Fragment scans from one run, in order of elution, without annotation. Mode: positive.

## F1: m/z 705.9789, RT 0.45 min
84.964 10
366.891 10
394.152 10
455.991 9
520.006 11
540.010 10
562.008 12
582.022 19
601.946 15
602.022 100
603.030 10
622.001 18
644.013 14
657.992 10
669.998 12
677.041 9
685.977 11
689.999 42
690.988 11
695.849 10
703.981 17
705.983 71

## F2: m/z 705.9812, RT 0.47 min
84.960 8
316.857 8
415.981 11
484.081 10
517.893 10
518.004 16
537.979 11
540.008 8
562.017 12
582.015 33
584.980 8
602.020 95
603.026 13
643.987 11
665.981 9
669.997 15
671.010 13
685.971 21
688.005 18
690.003 35
691.003 11
705.982 100

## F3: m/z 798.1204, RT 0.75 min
132.082 5
160.077 100
161.081 12
162.086 3
168.061 4
177.103 11
179.081 4
203.113 4
216.137 5
383.983 4
402.462 4
414.106 4
435.081 4
481.329 4
503.072 6
526.479 4
539.952 4
563.417 4
592.057 4
622.027 15
631.275 3
669.058 4

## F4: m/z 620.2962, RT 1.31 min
125.992 7
269.938 7
287.947 6
289.943 7
291.939 8
311.945 5
331.953 14
351.960 11
353.957 8
393.970 23
395.967 6
413.976 18
415.973 17
455.986 21
457.982 6
475.994 27
477.989 50
478.992 5
540.005 100
541.009 12
558.016 40
559.019 6

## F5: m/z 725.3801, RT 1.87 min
86.093 17
99.043 17
159.114 17
187.144 70
205.118 100
206.125 21
215.139 35
228.139 19
229.157 20
243.170 76
271.165 53
272.170 16
284.125 39
302.172 41
316.122 18
326.170 20
357.178 17
358.202 20
397.210 67
419.248 31
475.272 54
513.300 48

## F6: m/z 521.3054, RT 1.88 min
86.097 54
116.069 23
157.098 40
157.135 100
158.093 43
167.082 29
169.133 77
175.119 38
185.092 53
185.127 72
187.146 36
197.127 45
201.128 28
229.128 38
234.150 23
298.178 38
329.180 21
343.174 32
360.196 22
385.728 28
386.228 25
420.242 27

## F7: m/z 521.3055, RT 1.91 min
86.096 86
120.080 41
133.084 34
136.076 35
157.099 39
157.134 100
158.093 65
159.082 44
169.134 98
175.119 84
185.094 58
185.129 89
186.091 40
187.146 38
197.130 38
200.139 41
201.125 33
215.139 60
266.150 36
280.164 39
298.173 46
385.730 37

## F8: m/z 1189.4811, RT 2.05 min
337.252 11
460.251 13
462.267 100
463.270 26
478.261 34
479.263 11
480.277 74
481.280 19
496.272 15
498.287 63
499.291 19
514.282 21
515.286 8
516.296 16
1011.559 7
1013.577 16
1014.578 7
1029.571 9
1030.574 5
1031.583 11
1032.586 6
1111.541 8

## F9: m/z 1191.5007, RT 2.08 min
337.252 11
462.267 100
463.270 30
464.268 7
478.262 4
480.277 69
481.281 21
482.278 6
498.287 54
499.290 18
500.287 4
516.297 16
517.302 4
1013.576 12
1014.580 7
1015.578 5
1031.587 12
1032.590 8
1033.593 3
1093.531 3
1111.541 8
1112.549 5

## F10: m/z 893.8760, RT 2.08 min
126.022 2
208.065 3
209.132 1
227.145 3
319.241 5
337.252 21
338.255 6
352.158 2
420.222 2
462.267 100
463.270 25
464.268 6
465.266 2
478.259 2
480.277 40
481.280 12
482.277 3
498.287 25
499.290 9
500.288 2
516.298 5
517.301 2

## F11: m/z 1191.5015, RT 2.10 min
337.252 11
338.256 4
462.267 100
463.270 28
464.266 8
480.277 70
481.280 23
482.277 6
498.288 58
499.290 17
500.287 4
516.296 14
517.302 5
1013.575 12
1014.582 7
1015.581 4
1031.587 13
1032.590 8
1033.591 4
1093.530 4
1111.536 9
1112.544 5

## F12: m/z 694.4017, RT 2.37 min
120.082 18
137.063 22
163.108 18
167.071 17
180.102 42
187.145 22
215.140 100
261.164 22
269.126 20
273.082 29
285.154 21
295.183 16
299.137 21
301.154 55
302.173 29
303.170 23
373.216 17
373.273 21
410.174 23
450.168 21
486.272 20
573.242 30

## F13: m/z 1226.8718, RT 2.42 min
159.117 1
313.217 1
337.253 4
338.256 1
343.262 1
355.264 70
356.267 16
357.269 2
373.275 100
374.278 24
375.280 3
391.284 18
392.288 5
409.294 3
817.580 6
818.583 3

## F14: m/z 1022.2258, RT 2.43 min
159.117 3
173.133 1
181.123 1
193.123 1
313.216 2
319.242 2
337.252 8
338.255 2
343.263 2
355.263 88
356.266 21
357.269 3
371.258 1
373.274 100
374.277 25
375.279 3
391.283 13
392.287 3
409.295 3
817.580 2
818.583 1

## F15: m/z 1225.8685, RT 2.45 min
337.253 4
338.255 1
355.264 52
356.267 11
357.270 1
373.239 3
373.275 100
374.277 23
375.279 3
391.284 14
392.287 3
817.580 4
818.581 2

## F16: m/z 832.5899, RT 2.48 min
245.154 6
271.169 6
317.227 3
335.236 17
336.239 7
353.247 86
354.251 22
355.262 20
356.267 6
371.258 63
372.262 13
373.273 24
374.277 5
389.268 100
390.271 28
391.282 15
407.278 48
408.282 15
424.305 13
425.309 5
426.317 4
429.260 22

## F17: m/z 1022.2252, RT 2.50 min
159.117 3
207.139 1
319.242 1
337.252 7
338.257 2
343.263 2
355.264 71
356.267 16
357.269 2
371.258 1
373.274 100
374.277 22
375.280 3
389.267 2
391.284 60
392.287 15
393.289 2
407.277 1
817.579 5
818.581 2

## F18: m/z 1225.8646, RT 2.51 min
159.117 2
337.253 5
353.248 6
354.250 2
355.264 56
356.266 13
357.270 2
371.258 11
372.260 3
373.274 100
374.277 24
375.279 4
389.268 10
390.271 2
391.284 75
392.287 19
393.290 2
407.278 11
408.283 3
815.563 2
817.578 11
818.582 5

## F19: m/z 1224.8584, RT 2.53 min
159.118 2
337.253 7
338.256 2
343.263 2
353.246 6
355.263 65
356.266 18
357.270 2
371.258 9
372.260 3
373.274 100
374.277 26
375.280 5
389.268 9
390.272 2
391.284 65
392.287 16
393.292 3
407.278 11
408.281 3
817.578 7
818.583 6

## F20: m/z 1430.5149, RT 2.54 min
204.087 4
337.254 8
345.277 3
353.249 6
354.249 4
355.263 45
356.266 5
371.255 10
373.274 100
374.277 30
375.284 5
389.267 5
391.220 5
391.284 65
392.287 22
407.282 9
409.295 11
413.308 4
498.292 4
817.577 23
818.577 10
819.587 4

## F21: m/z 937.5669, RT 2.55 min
255.207 3
269.192 3
337.250 3
353.244 6
355.262 22
356.265 7
371.257 7
373.273 27
374.276 5
377.282 4
389.269 5
391.282 6
395.295 16
396.299 7
397.308 20
398.313 6
407.282 3
413.304 100
414.309 29
415.319 33
416.321 5
431.315 6

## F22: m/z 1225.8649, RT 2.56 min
337.253 7
338.253 4
353.247 9
355.263 60
356.268 15
371.255 8
372.262 5
373.273 100
374.277 29
375.279 4
387.244 4
389.267 12
390.272 6
391.282 33
392.286 12
405.265 11
406.266 4
407.279 13
408.279 5
409.292 11
410.297 4
817.578 5

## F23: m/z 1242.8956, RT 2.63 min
355.264 33
356.267 9
373.274 100
374.277 24
375.280 3
391.284 11
392.286 3
409.295 2
424.304 3
426.321 73
427.324 17
428.328 2
429.260 2
431.277 6
781.559 2
799.569 5
800.572 3
817.580 36
818.583 17
819.585 4
834.606 3
835.607 2

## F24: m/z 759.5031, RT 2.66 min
147.117 4
149.134 6
159.117 5
184.073 17
213.164 4
223.134 5
247.169 7
261.188 7
287.202 4
305.210 22
306.215 6
315.198 5
319.191 4
319.240 5
333.206 10
337.253 15
355.262 100
356.266 33
371.256 8
373.272 53
374.278 13
391.282 6

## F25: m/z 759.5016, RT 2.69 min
184.074 44
185.076 7
259.206 7
287.204 10
291.179 7
296.242 7
305.211 35
315.199 7
319.188 12
331.187 9
333.206 13
335.221 21
337.256 11
351.214 11
353.184 8
353.228 9
355.264 100
356.266 32
357.275 8
373.273 53
374.274 12
432.284 8

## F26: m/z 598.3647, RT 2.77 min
124.076 3
180.103 100
181.106 19
182.108 3
303.171 11
304.173 6
305.179 2
345.177 2
470.265 2
471.266 2

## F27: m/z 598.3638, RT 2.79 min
124.076 3
126.091 2
138.091 1
166.088 1
180.103 100
181.106 22
182.108 4
303.170 13
304.173 7
305.180 3
345.178 3
346.180 2
470.264 3
471.266 1

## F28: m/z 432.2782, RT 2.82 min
93.070 22
119.084 18
131.088 25
133.100 16
138.056 17
139.045 24
141.095 24
147.118 17
149.097 24
157.103 26
159.115 35
185.134 18
199.153 17
201.158 23
213.090 16
215.184 21
227.181 22
229.143 24
413.273 16
429.263 21
430.263 24
432.279 100

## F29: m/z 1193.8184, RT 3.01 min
184.076 2
204.084 2
253.146 2
303.114 2
313.184 2
373.275 2
374.276 3
391.283 3
392.283 3
411.250 20
412.251 12
413.266 100
414.270 34
415.273 6
429.217 3
429.259 2
431.276 5
597.345 2
759.428 2
801.529 3
803.540 9
804.551 4

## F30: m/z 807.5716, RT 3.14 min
184.028 2
184.073 43
185.077 3
196.144 2
272.139 2
357.282 9
358.282 5
359.288 3
411.244 4
412.248 4
413.266 100
414.088 2
414.270 40
415.280 60
416.284 17
417.285 3
431.276 8
433.293 12
434.296 3
437.195 2
454.292 2
455.288 2

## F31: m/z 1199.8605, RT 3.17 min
413.266 6
414.268 2
415.282 100
416.286 22
417.288 3
433.293 18
434.295 6
807.572 14
808.576 6
809.578 3

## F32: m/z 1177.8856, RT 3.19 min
189.164 1
195.139 2
215.180 2
229.195 1
243.211 2
321.258 2
339.269 13
340.273 3
357.281 100
357.901 4
358.248 2
358.284 67
359.286 6
375.290 43
376.293 9
377.295 1
393.300 4
767.580 5
768.583 2
785.592 27
786.595 17
787.597 3

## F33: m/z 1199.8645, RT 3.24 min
184.075 1
357.280 1
413.266 28
414.269 7
415.282 100
416.285 24
417.288 4
433.292 22
434.294 6
435.296 1
805.558 1
807.572 15
808.576 7
809.576 2

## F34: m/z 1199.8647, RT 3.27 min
413.266 30
414.269 9
415.282 100
416.285 25
417.289 3
433.292 23
434.296 5
435.297 1
805.555 1
806.563 1
807.572 15
808.578 7
809.577 2

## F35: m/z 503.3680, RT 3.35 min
113.064 9
133.098 9
147.117 12
161.136 12
170.094 10
184.073 8
185.131 10
187.153 12
217.092 8
225.167 8
237.166 10
241.130 9
242.123 8
317.208 8
339.264 11
420.185 11
445.226 20
485.355 26
486.366 12
487.363 16
501.314 9
503.369 100

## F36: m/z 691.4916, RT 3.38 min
135.121 7
149.134 7
161.133 7
167.105 5
181.119 7
184.076 6
193.123 7
195.138 13
203.183 5
211.146 7
215.178 7
221.157 8
253.198 15
254.198 5
261.188 8
282.278 71
283.280 19
299.200 13
300.292 9
357.279 100
358.280 20
359.281 6

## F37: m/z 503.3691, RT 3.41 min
97.066 6
102.083 7
109.103 6
121.102 6
123.113 6
148.128 8
149.101 8
170.094 6
175.112 7
193.073 6
195.010 6
201.125 10
211.142 7
219.110 9
240.196 6
247.092 6
315.199 7
343.151 6
445.230 15
485.355 15
501.348 16
503.369 100

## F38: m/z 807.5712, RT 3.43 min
126.021 3
135.112 2
163.075 2
184.074 72
185.079 8
282.288 2
312.258 3
340.272 2
357.280 6
358.282 2
399.287 4
413.119 3
413.267 25
414.267 8
415.174 2
415.281 100
416.284 30
417.295 5
433.292 28
434.228 2
434.294 8
807.571 3

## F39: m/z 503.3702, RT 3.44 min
133.103 8
145.066 8
146.980 9
175.146 8
176.149 10
189.168 9
219.181 7
234.133 8
238.111 7
244.135 8
255.209 8
257.234 7
305.253 7
313.270 8
321.262 7
327.267 7
420.177 8
470.217 7
485.317 8
485.362 15
501.350 12
503.366 100

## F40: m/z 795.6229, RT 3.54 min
86.097 1
87.100 2
104.108 29
105.110 1
111.082 2
119.092 1
125.001 5
184.074 63
185.077 6
187.114 2
258.110 3
313.269 2
459.249 4
478.279 1
478.330 7
479.332 2
496.339 100
496.780 1
497.344 35
498.343 5
518.328 3
519.339 2

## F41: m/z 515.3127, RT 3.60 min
86.097 4
104.107 33
105.112 3
109.101 2
146.983 29
162.949 1
164.994 3
176.994 3
184.073 2
198.971 1
216.980 2
239.240 2
240.099 1
257.246 1
313.274 27
314.276 3
334.959 1
415.221 3
459.248 100
460.251 11
478.332 3
515.307 1

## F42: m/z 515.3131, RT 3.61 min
86.095 4
95.087 1
104.107 40
105.111 1
146.982 27
162.949 1
164.992 2
176.994 2
184.072 2
198.968 2
216.981 2
239.237 2
240.100 2
313.274 27
314.279 3
334.958 1
335.252 1
415.219 3
459.152 3
459.248 100
460.250 10
478.330 4

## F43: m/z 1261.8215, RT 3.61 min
104.107 49
105.110 4
184.073 8
459.247 28
460.251 5
478.329 4
496.342 17
497.345 5
498.341 5
510.353 7
518.321 100
519.325 31
520.324 9
522.352 3
599.439 4
1010.638 4
1011.147 7
1011.652 4
1013.652 36
1014.656 19
1015.647 7
1258.285 3

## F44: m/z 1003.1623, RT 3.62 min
104.107 44
184.074 41
185.047 3
185.077 6
313.280 3
459.247 37
460.246 5
478.331 5
496.339 100
497.339 33
498.345 8
508.337 4
510.357 7
511.358 3
518.321 88
519.325 21
520.328 5
522.364 3
599.449 3
991.675 13
992.665 12
993.692 7

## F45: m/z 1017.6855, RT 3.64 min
104.107 24
105.110 2
184.074 100
185.079 3
313.267 2
459.248 28
460.253 11
461.259 2
478.331 3
496.339 45
497.342 17
498.344 3
518.320 58
519.325 24
520.330 9
522.355 36
523.357 12
625.451 2
1013.647 6
1014.654 4
1015.654 3
1017.691 13

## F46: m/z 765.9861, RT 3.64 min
86.935 5
104.107 83
104.136 8
146.982 16
161.136 5
184.074 55
271.210 6
287.146 5
313.276 5
314.274 5
336.335 5
459.247 100
460.248 23
478.328 10
496.337 8
515.309 7
515.820 11
517.943 6
518.322 54
519.323 21
520.323 11
544.333 11

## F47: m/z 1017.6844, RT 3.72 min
104.107 36
184.039 3
184.074 59
185.075 4
258.111 3
459.248 15
460.250 6
461.251 4
478.327 5
496.209 3
496.339 100
497.341 24
498.341 5
504.346 11
518.320 28
519.324 8
520.329 4
522.354 85
523.357 32
524.367 4
544.334 10
1017.687 20

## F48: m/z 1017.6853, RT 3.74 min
104.107 30
184.075 53
185.076 6
339.285 3
459.246 12
460.251 3
478.328 9
479.330 4
480.333 3
496.339 89
497.345 18
498.340 6
504.345 5
505.344 3
518.322 22
519.323 10
522.354 100
523.359 31
524.359 3
544.338 7
625.455 3
1017.686 24

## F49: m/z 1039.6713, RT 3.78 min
104.106 46
105.111 7
184.074 25
459.247 28
461.259 5
485.264 35
486.267 11
496.340 5
504.344 4
518.320 37
519.320 13
522.354 58
523.361 10
532.338 7
534.528 6
535.523 7
544.203 5
544.338 100
545.341 24
546.348 8
648.421 5
1039.657 21

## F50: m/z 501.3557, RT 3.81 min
81.075 8
86.099 18
104.108 38
105.113 9
111.120 11
119.088 10
135.116 9
137.128 9
184.075 100
185.076 54
186.080 45
190.969 13
218.142 9
269.112 10
314.274 9
339.295 11
347.143 8
443.207 13
443.251 34
445.269 17
498.340 10
501.349 59

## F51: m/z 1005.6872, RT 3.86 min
104.106 51
184.074 84
205.053 14
228.124 14
459.248 22
460.248 12
481.347 13
492.342 13
496.339 93
497.337 29
510.354 100
511.359 37
518.325 31
519.322 13
522.351 24
523.365 13
532.331 17
544.328 35
545.346 13
664.624 13
1003.703 13
1005.696 39

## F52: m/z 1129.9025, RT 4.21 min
149.134 5
163.148 4
169.125 7
177.166 3
181.121 3
184.075 3
195.138 6
209.152 6
223.170 5
237.186 4
245.229 3
249.187 3
263.201 6
323.274 7
324.279 3
341.283 19
342.287 4
359.294 100
360.297 28
361.300 4
487.276 5
546.354 5

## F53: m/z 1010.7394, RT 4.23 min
86.097 1
104.107 21
105.110 2
164.993 1
184.073 8
206.170 1
341.308 2
487.197 1
487.280 30
487.380 1
488.283 8
489.283 2
524.373 10
525.372 6
526.375 3
546.059 1
546.352 100
547.355 34
548.353 5
549.365 1
622.025 2
636.281 2

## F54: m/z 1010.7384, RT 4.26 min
86.097 2
104.107 28
105.110 2
106.112 2
112.052 2
146.986 3
184.075 8
185.079 2
186.078 2
487.277 34
488.217 2
488.281 13
507.342 2
507.367 2
524.373 10
525.373 16
526.379 4
546.352 100
547.354 28
548.360 6
549.366 3
635.276 2

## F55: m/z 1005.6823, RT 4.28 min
104.107 16
105.111 4
138.057 2
146.983 2
184.074 40
185.079 4
258.116 2
482.348 2
487.276 4
503.243 2
506.358 5
506.489 2
519.558 2
524.217 2
524.371 100
525.373 35
526.374 4
536.372 3
546.354 16
547.359 6
548.359 2
665.636 2

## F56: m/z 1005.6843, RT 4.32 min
86.098 2
104.108 26
149.099 2
153.091 2
184.073 28
185.081 3
487.280 9
506.361 6
507.357 4
515.308 3
524.371 100
525.372 25
526.322 3
526.380 5
545.999 3
546.351 43
547.357 2
664.549 3
664.608 4
666.638 2
682.636 4
942.960 3

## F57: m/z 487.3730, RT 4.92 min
128.072 4
145.073 6
165.098 4
165.159 4
171.122 4
187.108 3
191.178 4
195.099 4
197.081 9
218.157 4
219.111 4
229.124 5
280.244 4
282.287 5
305.156 4
469.367 4
485.361 5
487.370 100

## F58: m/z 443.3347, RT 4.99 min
106.071 5
122.073 5
126.099 5
146.104 6
149.098 8
151.074 6
165.090 7
176.991 9
177.136 7
231.220 5
283.267 11
284.267 7
287.271 5
294.293 6
300.288 6
340.315 6
341.316 8
396.306 5
434.172 5
440.410 5
441.406 6
443.335 100

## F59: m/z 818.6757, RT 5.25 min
107.052 7
146.987 11
184.075 100
185.080 10
186.083 9
234.213 7
252.269 7
264.266 10
265.254 13
282.280 27
283.281 13
299.209 6
300.291 14
412.383 8
423.345 8
428.368 7
620.593 10
633.482 7
638.605 32
639.611 23
656.610 16
657.609 13

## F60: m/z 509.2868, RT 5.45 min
104.113 5
109.105 6
111.124 6
119.086 9
123.114 6
142.025 5
142.942 5
147.120 10
161.133 9
163.139 5
175.138 5
182.111 6
205.087 5
211.088 5
229.133 5
248.250 6
265.079 5
269.109 6
369.317 8
373.216 12
379.171 6
509.285 100

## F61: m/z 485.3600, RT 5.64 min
101.074 8
130.070 8
165.088 13
166.098 10
181.164 9
184.074 14
224.109 8
245.235 8
321.277 12
322.267 6
326.278 5
333.209 7
482.352 7
483.381 40
485.360 100

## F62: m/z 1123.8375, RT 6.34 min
86.077 8
146.980 18
184.074 100
185.076 12
198.093 10
549.490 8
571.467 12
696.456 15
723.492 10
724.505 9
728.522 13
729.533 8
732.558 22
734.583 9
754.534 48
755.544 26
756.563 10
760.581 15
780.552 16
782.567 14
783.573 9
804.548 9

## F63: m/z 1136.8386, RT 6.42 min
146.983 20
184.074 100
571.469 6
695.460 12
721.474 5
722.495 7
723.484 9
725.509 4
732.548 5
733.548 4
754.536 23
755.533 10
756.548 6
757.535 4
757.573 5
758.570 7
760.588 8
761.593 7
780.553 14
781.551 14
782.565 18
783.573 11

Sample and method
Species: Mus musculus
MS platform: impact
Material: feces
Genotype: ApoE knockout
Data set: ApoE-Knockout Mice Hypoxia Antibiotics
Tags: Fecal, Mouse, Hypoxia
